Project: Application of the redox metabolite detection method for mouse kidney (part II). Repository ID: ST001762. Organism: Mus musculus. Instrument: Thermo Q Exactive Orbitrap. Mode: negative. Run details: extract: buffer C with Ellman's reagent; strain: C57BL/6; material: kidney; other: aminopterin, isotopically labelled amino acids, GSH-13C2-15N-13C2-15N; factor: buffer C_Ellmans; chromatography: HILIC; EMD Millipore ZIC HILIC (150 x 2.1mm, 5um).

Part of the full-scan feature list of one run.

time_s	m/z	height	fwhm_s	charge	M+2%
585	316.991	2.4e5	3	-	-
585	339.057	2.1e5	4	-	-
585	264.160	2.0e5	21	1	-
585	254.034	1.9e5	4	-	-
585	335.003	1.8e5	8	-	-
585	267.072	1.7e5	4	-	-
585	331.051	1.7e5	25	-	-
585	247.093	1.5e5	12	-	-
585	379.069	1.4e5	4	-	-
585	256.236	1.3e5	6	-	-
585	256.939	1.3e5	3	-	-
585	371.084	1.2e5	4	-	-
585	406.010	1.1e5	3	-	-
585	362.074	1.1e5	4	-	-
585	262.982	1.1e5	6	-	-
585	580.956	9.5e4	4	-	-
585	366.040	9.2e4	4	-	-
585	254.078	9.1e4	10	-	-
585	240.045	8.2e4	3	-	-
585	279.233	8.1e4	7	-	-
585	338.044	7.8e4	4	-	-
586	525.037	4.6e5	13	-	-
586	260.089	3.3e5	10	-	-
586	429.105	9.6e5	10	1	6
586	329.112	7.1e5	9	1	-
586	115.076	6.9e5	475	-	-
586	116.047	6.8e5	18	-	-
586	301.065	5.3e5	9	-	-
586	297.912	3.3e5	13	1	-
586	718.114	3.2e5	13	-	-
586	142.051	3.0e5	15	-	-
586	87.045	2.7e5	163	-	-
586	339.076	2.1e5	16	-	-
586	435.079	1.6e5	10	-	-
586	503.092	1.5e5	10	-	-
586	239.060	1.4e5	3	-	-
586	627.125	1.4e5	10	-	-
586	424.034	1.3e5	10	-	-
586	279.030	1.3e5	4	-	-
586	612.173	1.3e5	9	1	-
586	389.012	1.2e5	7	-	-
586	100.040	1.1e5	6	-	-
586	304.115	1.1e5	12	-	-
586	116.960	9.9e4	9	-	-
586	398.119	9.6e4	9	-	-
586	511.023	9.1e4	4	-	-
586	507.060	8.4e4	10	-	-
586	344.075	8.2e4	12	-	-
587	132.025	4.5e5	15	-	-
587	218.067	2.2e5	19	-	-
587	308.062	2.2e5	11	-	-
587	197.057	2.1e5	10	-	-
587	347.086	1.9e5	9	-	-
587	215.046	1.8e5	10	-	-
587	313.974	1.8e5	9	-	-
587	224.023	1.8e5	9	-	-
587	130.999	1.3e5	6	-	-
587	580.048	1.1e5	7	-	-
587	275.950	1.0e5	4	-	-
587	307.065	9.5e4	10	-	-
587	301.053	9.1e4	4	-	-
589	231.955	3.0e5	10	-	-
589	75.009	8.9e5	15	-	-
589	278.528	6.6e5	12	-	-
589	167.035	2.8e5	15	-	-
589	321.024	2.8e5	12	-	-
589	252.021	2.2e5	13	-	-
589	299.113	2.1e5	7	-	-
589	318.060	2.1e5	9	-	-
589	327.680	2.1e5	8	3	-
589	557.081	1.2e5	21	-	-
589	226.083	1.2e5	7	-	-
589	351.094	1.1e5	7	-	-
589	412.064	1.1e5	12	-	-
589	316.100	1.0e5	9	-	-
589	185.082	9.4e4	7	-	-
589	144.111	8.8e4	6	-	-
589	118.998	8.2e4	7	-	-
590	115.004	1.1e6	12	-	-
590	88.040	1.0e6	16	-	-
590	397.115	9.8e5	9	-	-
590	686.125	5.8e5	11	1	14
590	300.049	4.9e5	25	-	-
590	161.046	3.9e5	21	-	-
590	137.041	3.5e5	12	-	-
590	369.068	3.3e5	10	-	-
590	320.988	2.9e5	12	-	-
590	324.057	2.2e5	7	-	-
590	365.557	1.6e5	9	2	-
590	283.105	1.3e5	13	-	-
590	250.093	1.3e5	15	-	-
590	297.047	1.3e5	46	-	-
590	498.043	1.2e5	7	-	-
590	154.996	1.2e5	13	-	-
590	254.026	1.1e5	6	-	-
590	130.015	1.0e5	15	-	-
590	248.109	9.7e4	7	-	-
590	286.051	7.9e4	12	-	-
592	492.024	1.9e5	8	-	-
592	503.084	1.4e5	12	-	-
